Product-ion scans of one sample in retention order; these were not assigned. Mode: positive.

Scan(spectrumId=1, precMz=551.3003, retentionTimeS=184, ions={200.138: 999, 228.133: 673, 326.203: 440, 215.137: 193, 380.158: 133, 183.117: 129, 250.112: 120, 437.740: 118, 229.137: 114, 222.120: 113, 197.049: 106, 338.180: 100, 429.224: 100, 188.104: 99, 211.102: 95, 312.196: 88, 400.170: 88, 155.126: 83})

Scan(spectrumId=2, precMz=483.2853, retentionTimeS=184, ions={215.137: 999, 102.075: 205, 469.312: 198, 126.060: 183, 319.190: 180, 171.093: 162, 266.192: 157, 391.209: 155, 178.053: 152, 216.154: 147, 394.229: 147, 392.240: 145, 329.208: 142, 382.227: 142, 422.241: 140, 183.150: 134, 463.233: 134, 245.100: 129})

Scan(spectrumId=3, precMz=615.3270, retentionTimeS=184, ions={173.131: 999, 341.179: 918, 226.112: 747, 577.300: 630, 555.311: 612, 575.301: 558, 244.126: 549, 249.122: 437, 515.785: 387, 278.132: 378, 515.265: 360, 308.194: 320, 298.154: 315, 235.125: 283, 415.263: 274, 572.982: 274, 245.073: 266, 261.124: 266})

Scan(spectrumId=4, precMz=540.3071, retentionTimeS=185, ions={215.137: 999, 200.137: 398, 228.133: 341, 216.143: 117, 316.189: 112, 427.258: 66, 308.198: 55, 409.240: 49, 325.189: 42, 230.112: 40, 229.137: 40, 155.118: 40, 535.324: 39, 201.142: 36, 183.148: 36, 537.300: 35, 230.139: 34, 217.148: 33})

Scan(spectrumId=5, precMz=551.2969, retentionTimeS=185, ions={200.136: 999, 228.132: 606, 437.735: 323, 520.235: 240, 201.142: 238, 294.146: 233, 229.144: 224, 326.209: 219, 222.108: 216, 387.243: 202, 225.188: 190, 316.671: 188, 86.058: 164, 323.113: 155, 201.119: 143, 337.188: 140, 370.958: 140, 314.173: 138})

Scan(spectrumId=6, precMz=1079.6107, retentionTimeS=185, ions={1079.599: 999, 852.467: 712, 853.479: 542, 308.206: 365, 638.346: 344, 493.286: 315, 848.477: 298, 409.243: 283, 764.440: 276, 865.486: 273, 316.184: 266, 917.521: 266, 610.372: 237, 217.093: 230, 844.863: 220, 752.354: 216, 866.467: 216, 215.139: 205})

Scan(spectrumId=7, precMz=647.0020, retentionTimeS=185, ions={428.212: 999, 235.119: 532, 266.123: 487, 331.160: 319, 195.110: 296, 429.217: 296, 234.110: 271, 644.010: 271, 278.149: 258, 628.288: 228, 216.095: 221, 236.115: 213, 120.078: 210, 323.174: 202, 500.245: 192, 226.122: 157, 395.228: 154, 526.268: 153})

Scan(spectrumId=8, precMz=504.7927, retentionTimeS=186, ions={230.112: 999, 231.116: 176, 339.201: 122, 468.246: 119, 226.122: 88, 232.121: 70, 197.128: 66, 213.083: 65, 169.130: 60, 329.181: 58, 215.139: 37, 242.150: 35, 133.055: 32, 198.125: 31, 325.185: 31})

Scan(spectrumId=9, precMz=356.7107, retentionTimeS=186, ions={229.156: 999, 240.145: 283, 230.161: 193, 291.166: 133, 241.146: 127, 337.195: 127, 223.118: 105, 181.101: 77, 295.186: 57, 217.136: 55, 275.150: 54, 183.155: 53, 184.133: 51, 140.081: 50, 212.149: 49, 311.160: 48, 241.124: 45, 300.172: 44})

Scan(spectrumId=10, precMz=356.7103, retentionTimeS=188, ions={229.153: 999, 240.144: 353, 230.155: 186, 195.126: 69, 183.122: 66, 223.120: 56, 181.092: 54, 258.165: 53, 336.214: 44, 216.127: 42, 86.098: 39, 212.144: 35, 301.154: 35, 197.092: 34, 216.092: 31, 204.120: 31, 180.077: 31, 185.152: 30})

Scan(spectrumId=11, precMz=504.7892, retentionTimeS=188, ions={230.112: 999, 226.117: 182, 231.119: 166, 468.238: 149, 232.118: 142, 213.081: 119, 339.204: 109, 86.096: 106, 131.931: 69, 198.109: 67, 270.197: 59, 329.182: 59, 393.234: 57, 439.280: 57, 245.161: 56, 201.115: 52, 311.204: 52, 344.145: 47})

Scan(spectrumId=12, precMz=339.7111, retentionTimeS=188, ions={244.129: 999, 239.171: 964, 211.179: 914, 245.126: 378, 147.077: 328, 240.174: 226, 337.241: 226, 244.101: 218, 169.130: 202, 249.125: 163, 97.096: 160, 336.234: 155, 225.189: 152, 91.055: 144, 169.023: 144, 181.050: 139, 212.184: 139, 115.088: 133})

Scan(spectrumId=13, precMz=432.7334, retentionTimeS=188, ions={230.111: 999, 231.115: 183, 243.141: 100, 271.137: 91, 318.676: 91, 214.165: 75, 430.717: 65, 328.144: 64, 425.213: 64, 213.057: 60, 280.191: 58, 405.242: 58, 242.106: 57, 213.082: 53, 386.167: 53, 231.088: 51, 369.161: 51, 120.080: 48})

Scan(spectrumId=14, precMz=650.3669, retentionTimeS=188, ions={230.112: 999, 428.214: 284, 266.124: 183, 323.170: 165, 226.117: 148, 363.174: 140, 234.107: 113, 650.362: 92, 231.114: 91, 429.204: 81, 341.179: 77, 391.233: 77, 211.143: 70, 292.156: 67, 329.182: 65, 296.152: 58, 227.119: 57, 278.155: 57})

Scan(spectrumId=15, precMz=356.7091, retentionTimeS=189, ions={229.151: 999, 240.147: 470, 223.122: 284, 180.081: 228, 197.100: 209, 230.151: 205, 183.126: 168, 195.128: 155, 183.147: 151, 212.139: 151, 356.704: 138, 181.096: 130, 202.103: 126, 183.100: 113, 115.079: 105, 241.147: 100, 96.078: 98, 269.110: 98})

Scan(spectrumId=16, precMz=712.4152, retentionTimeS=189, ions={712.411: 999, 235.114: 178, 223.115: 160, 215.128: 151, 171.149: 144, 430.086: 119, 599.326: 119, 269.116: 117, 195.109: 115, 429.222: 115, 199.125: 112, 218.141: 110, 229.153: 108, 371.128: 106, 410.205: 106, 610.276: 106, 325.135: 104, 314.133: 103})

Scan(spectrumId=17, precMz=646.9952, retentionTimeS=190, ions={428.211: 999, 331.160: 344, 212.140: 253, 235.119: 202, 120.080: 195, 266.125: 195, 323.165: 187, 644.005: 167, 429.221: 159, 216.098: 157, 230.111: 153, 234.105: 153, 314.142: 142, 278.150: 139, 195.113: 137, 430.218: 131, 296.164: 125, 276.113: 119})

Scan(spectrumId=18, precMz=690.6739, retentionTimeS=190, ions={428.210: 999, 397.160: 431, 331.160: 393, 395.224: 307, 269.103: 275, 429.213: 271, 235.115: 263, 226.116: 257, 244.122: 246, 323.166: 183, 195.109: 181, 252.133: 179, 377.214: 172, 296.157: 169, 234.104: 161, 266.126: 160, 398.166: 160, 380.152: 153})

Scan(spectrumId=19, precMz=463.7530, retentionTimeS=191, ions={245.111: 999, 115.086: 156, 197.133: 155, 217.129: 147, 116.074: 143, 246.132: 123, 294.179: 102, 401.105: 86, 373.172: 85, 187.110: 78, 233.162: 77, 245.077: 77, 323.678: 74, 339.197: 73, 267.111: 70, 235.151: 69, 387.213: 69, 86.094: 68})

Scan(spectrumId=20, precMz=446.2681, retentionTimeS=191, ions={326.207: 999, 229.153: 888, 340.153: 209, 327.209: 128, 230.154: 101, 339.165: 85, 436.221: 80, 184.145: 78, 235.147: 76, 183.145: 75, 98.061: 73, 254.150: 72, 247.113: 70, 254.106: 69, 437.209: 69, 341.163: 66, 408.223: 66, 194.111: 63})

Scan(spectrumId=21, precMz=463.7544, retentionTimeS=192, ions={245.116: 999, 455.274: 454, 342.178: 429, 460.291: 404, 427.265: 275, 197.142: 229, 409.211: 216, 233.155: 204, 117.072: 196, 193.116: 183, 246.113: 175, 167.143: 162, 264.137: 162, 247.114: 158, 243.142: 154, 442.238: 154, 227.099: 150, 326.204: 137})

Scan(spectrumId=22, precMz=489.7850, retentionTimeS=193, ions={326.207: 999, 229.151: 516, 201.119: 269, 173.125: 264, 340.160: 242, 453.238: 178, 327.201: 151, 226.123: 147, 243.124: 105, 425.242: 87, 225.097: 58, 454.237: 55, 84.046: 53, 174.131: 53, 339.168: 49, 213.121: 46, 343.216: 46, 215.137: 44})

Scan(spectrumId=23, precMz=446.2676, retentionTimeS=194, ions={326.207: 999, 229.156: 976, 327.215: 310, 332.188: 201, 244.163: 184, 255.155: 172, 226.058: 170, 226.113: 161, 311.179: 161, 195.107: 158, 183.155: 144, 294.190: 132, 328.197: 128, 289.195: 120, 116.070: 113, 230.167: 109, 408.260: 109, 341.167: 106})

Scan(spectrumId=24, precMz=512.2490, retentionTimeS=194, ions={217.133: 999, 166.079: 962, 233.127: 684, 252.140: 646, 359.204: 641, 201.121: 625, 104.058: 497, 297.155: 427, 173.128: 417, 231.154: 390, 231.129: 368, 341.170: 363, 297.125: 353, 503.265: 353, 213.083: 347, 249.092: 337, 229.149: 331, 317.175: 331})

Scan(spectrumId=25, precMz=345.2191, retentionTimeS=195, ions={229.151: 999, 251.151: 878, 223.154: 545, 178.133: 263, 110.074: 244, 116.071: 147, 206.129: 141, 230.156: 112, 211.140: 89, 179.131: 81, 261.130: 80, 183.145: 76, 252.150: 76, 229.108: 74, 319.216: 66, 224.155: 64, 233.108: 64, 231.159: 59})

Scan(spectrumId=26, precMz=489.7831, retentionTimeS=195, ions={326.205: 999, 229.152: 593, 173.128: 339, 226.115: 284, 327.209: 270, 340.159: 237, 86.096: 115, 453.243: 106, 201.119: 96, 195.112: 81, 328.219: 64, 454.242: 63, 226.079: 57, 165.096: 56, 323.173: 48, 244.123: 46, 425.250: 43, 341.172: 41})

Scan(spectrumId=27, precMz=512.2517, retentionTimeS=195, ions={201.122: 999, 166.080: 956, 235.114: 663, 173.128: 653, 296.169: 418, 383.191: 403, 297.131: 380, 386.189: 365, 299.119: 360, 233.125: 346, 471.270: 341, 212.101: 336, 226.122: 327, 185.024: 322, 263.152: 322, 192.084: 303, 421.182: 293, 391.228: 274})

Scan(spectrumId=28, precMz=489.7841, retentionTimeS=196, ions={326.204: 999, 229.154: 487, 173.127: 468, 327.208: 416, 453.242: 262, 226.116: 233, 340.159: 225, 230.159: 168, 201.121: 134, 244.130: 79, 295.139: 68, 436.191: 68, 229.125: 65, 195.107: 63, 306.117: 63, 425.243: 60, 339.172: 57, 424.233: 56})

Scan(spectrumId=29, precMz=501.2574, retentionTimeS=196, ions={230.112: 999, 215.137: 286, 173.126: 276, 453.233: 206, 201.119: 205, 116.068: 172, 231.113: 141, 232.120: 116, 86.097: 115, 316.184: 100, 226.108: 99, 213.081: 95, 326.200: 94, 202.121: 90, 261.132: 87, 229.152: 82, 427.240: 79, 428.220: 77})

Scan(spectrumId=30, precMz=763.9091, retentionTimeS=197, ions={226.119: 999, 215.136: 906, 763.913: 747, 340.150: 565, 173.130: 466, 653.366: 453, 296.140: 345, 476.198: 338, 198.123: 313, 612.374: 310, 266.120: 303, 632.348: 290, 276.104: 271, 453.244: 265, 400.229: 262, 216.142: 259, 676.342: 259, 367.220: 255})

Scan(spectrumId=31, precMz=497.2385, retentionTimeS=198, ions={116.068: 999, 185.056: 469, 358.135: 364, 233.126: 266, 137.069: 179, 348.145: 160, 443.164: 151, 330.138: 149, 444.248: 149, 171.121: 145, 173.142: 145, 230.078: 145, 359.119: 141, 304.128: 138, 293.073: 132, 407.230: 132, 227.103: 121, 298.158: 119})

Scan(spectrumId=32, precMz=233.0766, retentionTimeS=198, ions={233.078: 999})

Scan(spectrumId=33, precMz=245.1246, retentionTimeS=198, ions={245.127: 999, 230.105: 137, 229.094: 15, 205.133: 15, 231.111: 14, 151.086: 13, 190.111: 12, 200.110: 12, 139.086: 11, 175.088: 10, 151.066: 9, 228.194: 9, 243.227: 9, 176.089: 9, 201.098: 6, 183.081: 6})

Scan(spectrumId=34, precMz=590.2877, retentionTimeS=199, ions={229.153: 999, 462.232: 425, 575.311: 288, 590.290: 267, 169.093: 255, 167.079: 233, 349.145: 228, 141.103: 192, 365.177: 146, 207.111: 145, 251.135: 137, 441.255: 136, 238.115: 129, 387.156: 125, 466.204: 125, 170.099: 116, 484.222: 112, 555.251: 105})

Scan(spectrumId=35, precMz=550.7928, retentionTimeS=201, ions={230.113: 999, 263.136: 135, 235.142: 112, 231.113: 105, 337.221: 105, 217.132: 91, 245.127: 82, 183.148: 76, 213.085: 70, 116.069: 58, 365.222: 50, 338.223: 43, 155.077: 37, 264.139: 30})

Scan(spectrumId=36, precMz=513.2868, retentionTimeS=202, ions={245.111: 999, 199.141: 254, 171.148: 240, 342.180: 133, 246.112: 112, 217.130: 96, 455.262: 81, 486.275: 45, 373.177: 45, 209.086: 43, 472.293: 40, 343.183: 40, 306.136: 35, 245.069: 33, 359.211: 33, 356.141: 33, 247.112: 33})

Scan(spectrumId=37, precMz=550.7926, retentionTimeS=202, ions={230.112: 999, 231.113: 130, 263.138: 102, 365.216: 81, 337.223: 78, 217.131: 64, 245.129: 63, 235.142: 56, 213.085: 51, 116.069: 50, 183.148: 50, 252.137: 39})

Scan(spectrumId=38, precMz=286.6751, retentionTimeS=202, ions={169.130: 999, 132.099: 946, 86.098: 853, 197.126: 764, 217.133: 519, 245.123: 506, 195.115: 493, 120.082: 338, 180.099: 288, 126.055: 237, 98.060: 208, 168.113: 181, 87.098: 170, 103.052: 141, 276.168: 141, 161.023: 136, 283.090: 136, 121.081: 130})

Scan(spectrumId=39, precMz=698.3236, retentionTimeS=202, ions={229.152: 999, 217.082: 726, 698.323: 412, 288.114: 213, 462.233: 201, 440.252: 179, 463.236: 154, 184.105: 137, 189.083: 130, 185.093: 120, 647.292: 112, 208.110: 110, 628.236: 110, 459.147: 109, 326.170: 100, 466.213: 98, 319.172: 97, 485.235: 97})

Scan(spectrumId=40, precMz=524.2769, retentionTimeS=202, ions={229.155: 999, 171.148: 438, 245.111: 384, 199.147: 365, 183.150: 308, 296.193: 304, 183.071: 260, 212.100: 254, 492.248: 247, 172.149: 244, 181.120: 216, 274.945: 216, 441.732: 203, 217.133: 200, 270.164: 200, 171.125: 187, 365.097: 187, 277.134: 174})

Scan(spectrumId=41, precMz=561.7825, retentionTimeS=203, ions={263.137: 999, 230.112: 868, 235.142: 777, 136.076: 397, 217.131: 365, 430.714: 343, 360.126: 303, 232.100: 288, 527.289: 270, 497.292: 259, 156.099: 244, 371.150: 244, 217.108: 233, 345.189: 226, 525.295: 222, 244.137: 215, 385.158: 208, 171.111: 204})

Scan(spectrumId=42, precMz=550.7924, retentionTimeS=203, ions={230.111: 999, 337.217: 106, 235.140: 105, 365.215: 92, 263.135: 79, 245.126: 78, 217.136: 66, 507.259: 63, 183.146: 61, 116.069: 61, 231.117: 57, 213.087: 54, 136.079: 43, 360.189: 43, 232.120: 41, 155.076: 38, 252.129: 37, 508.268: 36})

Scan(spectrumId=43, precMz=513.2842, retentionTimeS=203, ions={245.113: 999, 246.123: 201, 344.174: 192, 199.143: 176, 427.268: 157, 342.182: 153, 456.276: 132, 217.124: 125, 116.074: 123, 275.129: 111, 86.096: 103, 314.185: 101, 455.282: 101, 227.105: 95, 199.122: 90, 358.206: 90, 181.093: 89, 228.111: 87})

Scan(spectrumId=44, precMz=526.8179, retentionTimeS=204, ions={229.151: 999, 245.111: 401, 282.149: 322, 197.138: 250, 289.046: 235, 284.199: 227, 411.173: 223, 186.121: 220, 230.151: 212, 358.125: 212, 235.107: 208, 251.151: 208, 350.145: 208, 115.929: 201, 199.136: 197, 256.177: 197, 460.166: 197, 164.067: 193})

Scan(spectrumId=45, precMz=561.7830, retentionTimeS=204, ions={235.141: 999, 236.150: 513, 364.185: 395, 230.109: 383, 413.212: 308, 244.115: 304, 171.114: 280, 169.128: 265, 532.806: 265, 231.086: 237, 259.131: 225, 261.132: 225, 245.122: 217, 414.216: 213, 475.211: 209, 360.179: 205, 362.207: 201, 268.160: 197})

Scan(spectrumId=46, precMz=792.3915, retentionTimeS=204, ions={792.390: 999, 227.101: 773, 790.417: 670, 217.133: 401, 326.167: 400, 548.267: 383, 383.218: 294, 245.125: 264, 199.106: 228, 327.172: 219, 471.221: 198, 570.279: 186, 261.113: 149, 337.227: 143, 229.147: 140, 384.237: 129, 571.299: 111, 549.265: 105})

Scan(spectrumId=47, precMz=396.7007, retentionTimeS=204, ions={120.079: 999, 223.105: 546, 227.100: 432, 217.130: 379, 245.134: 362, 136.079: 349, 230.153: 342, 261.090: 319, 229.154: 292, 233.125: 292, 228.107: 278, 326.165: 245, 244.095: 225, 347.178: 201, 224.114: 198, 199.110: 194, 155.055: 191, 149.082: 174})

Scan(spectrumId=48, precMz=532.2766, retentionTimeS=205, ions={330.150: 999, 302.145: 355, 443.231: 298, 203.136: 223, 332.154: 139, 173.070: 129, 217.063: 123, 101.061: 120, 303.143: 103, 489.488: 103, 305.153: 100, 331.152: 95, 259.098: 94, 408.187: 92, 487.246: 83, 329.242: 80, 265.129: 76, 288.005: 75})

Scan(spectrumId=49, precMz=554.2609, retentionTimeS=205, ions={554.263: 999, 116.068: 180, 230.112: 165, 257.047: 163, 483.227: 158, 352.202: 119, 129.100: 104, 197.131: 104, 235.120: 101, 370.139: 96, 313.157: 89, 399.207: 89, 376.185: 88, 437.204: 86, 231.097: 83, 541.335: 83, 221.103: 76, 321.936: 76})

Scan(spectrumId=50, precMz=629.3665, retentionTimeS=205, ions={629.367: 999, 183.146: 968, 328.221: 589, 231.168: 382, 155.087: 361, 211.137: 330, 329.224: 284, 373.218: 244, 245.100: 204, 401.218: 200, 328.195: 197, 167.085: 179, 260.092: 179, 303.158: 176, 133.096: 173, 583.304: 170, 524.202: 163, 131.051: 160})

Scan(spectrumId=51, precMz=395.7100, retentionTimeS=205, ions={120.081: 999, 223.102: 270, 245.126: 270, 230.156: 260, 155.067: 244, 347.174: 182, 318.131: 151, 229.157: 143, 328.226: 139, 91.054: 136, 246.118: 136, 121.085: 134, 217.139: 134, 290.142: 131, 233.119: 120, 319.210: 120, 277.095: 117, 374.160: 117})

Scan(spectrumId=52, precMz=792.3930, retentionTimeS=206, ions={792.399: 999, 790.419: 816, 229.150: 444, 383.227: 435, 286.177: 410, 326.164: 398, 227.099: 291, 548.273: 257, 384.228: 229, 327.175: 224, 217.126: 180, 228.103: 154, 245.126: 132, 656.201: 129, 233.112: 127, 261.124: 125, 298.161: 124, 257.158: 120})

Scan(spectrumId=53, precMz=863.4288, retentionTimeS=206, ions={863.422: 999, 326.168: 245, 199.098: 241, 548.270: 235, 227.109: 185, 245.127: 175, 227.081: 138, 219.149: 132, 487.841: 130, 592.320: 127, 641.319: 111, 217.128: 105, 298.154: 103, 542.264: 97, 194.110: 94, 549.281: 87, 398.201: 86, 446.226: 86})

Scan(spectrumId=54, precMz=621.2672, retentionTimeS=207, ions={621.270: 999, 393.968: 472, 475.995: 290, 539.995: 282, 558.021: 271, 245.936: 265, 477.989: 222, 269.934: 216, 414.967: 193, 341.224: 192, 267.943: 189, 212.912: 181, 372.969: 179, 247.933: 171, 413.984: 170, 290.919: 144, 351.954: 141, 315.137: 130})

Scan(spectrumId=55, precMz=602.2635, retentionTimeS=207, ions={360.189: 999, 602.264: 644, 217.132: 519, 487.199: 418, 340.136: 204, 167.080: 172, 245.122: 162, 230.109: 147, 361.190: 143, 460.205: 123, 343.135: 118, 459.202: 107, 487.145: 99, 426.717: 84, 536.166: 81, 240.156: 78, 312.152: 78, 215.142: 75})

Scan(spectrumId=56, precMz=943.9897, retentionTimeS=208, ions={944.002: 999, 528.293: 255, 527.299: 240, 529.267: 177, 487.253: 170, 594.296: 170, 757.918: 160, 213.118: 155, 496.714: 147, 685.305: 137, 414.071: 132, 440.267: 127, 180.106: 125, 790.414: 125, 685.380: 122, 363.176: 112, 638.335: 112, 235.853: 110})

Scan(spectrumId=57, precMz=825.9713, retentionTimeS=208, ions={825.967: 999, 581.932: 286, 247.887: 278, 337.904: 266, 695.942: 202, 357.913: 172, 337.192: 154, 172.113: 147, 266.877: 144, 327.216: 144, 303.149: 142, 693.905: 142, 741.452: 142, 213.126: 139, 252.074: 139, 524.114: 139, 313.939: 137, 235.145: 134})

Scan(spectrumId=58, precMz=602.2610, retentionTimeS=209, ions={360.203: 999, 602.260: 633, 487.199: 487, 361.199: 446, 217.125: 322, 488.202: 285, 432.132: 274, 237.091: 260, 321.153: 260, 211.119: 256, 167.120: 227, 245.130: 223, 213.085: 212, 342.134: 212, 308.013: 198, 116.076: 187, 247.101: 187, 167.074: 183})

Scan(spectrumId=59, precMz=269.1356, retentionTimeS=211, ions={269.134: 999, 152.148: 252, 142.099: 198, 209.118: 177, 211.205: 168, 172.002: 150, 235.133: 87, 252.733: 75, 246.930: 48})

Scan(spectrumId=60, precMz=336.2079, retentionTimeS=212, ions={132.100: 999, 120.080: 785, 171.149: 500, 279.168: 204, 199.138: 202, 296.197: 192, 245.127: 170, 294.186: 161, 86.096: 141, 126.058: 118, 217.136: 113, 195.108: 103, 334.237: 97, 172.156: 95, 183.130: 85, 297.209: 84, 87.100: 82, 314.180: 82})

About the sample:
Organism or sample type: Staphylococcus aureus
MS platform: maXis
This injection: material: bacterial isolate extract; extract: ethyl acetate/methanol 50/50, SPE Oasis HLB; clinical group: atopic dermatitis
Study: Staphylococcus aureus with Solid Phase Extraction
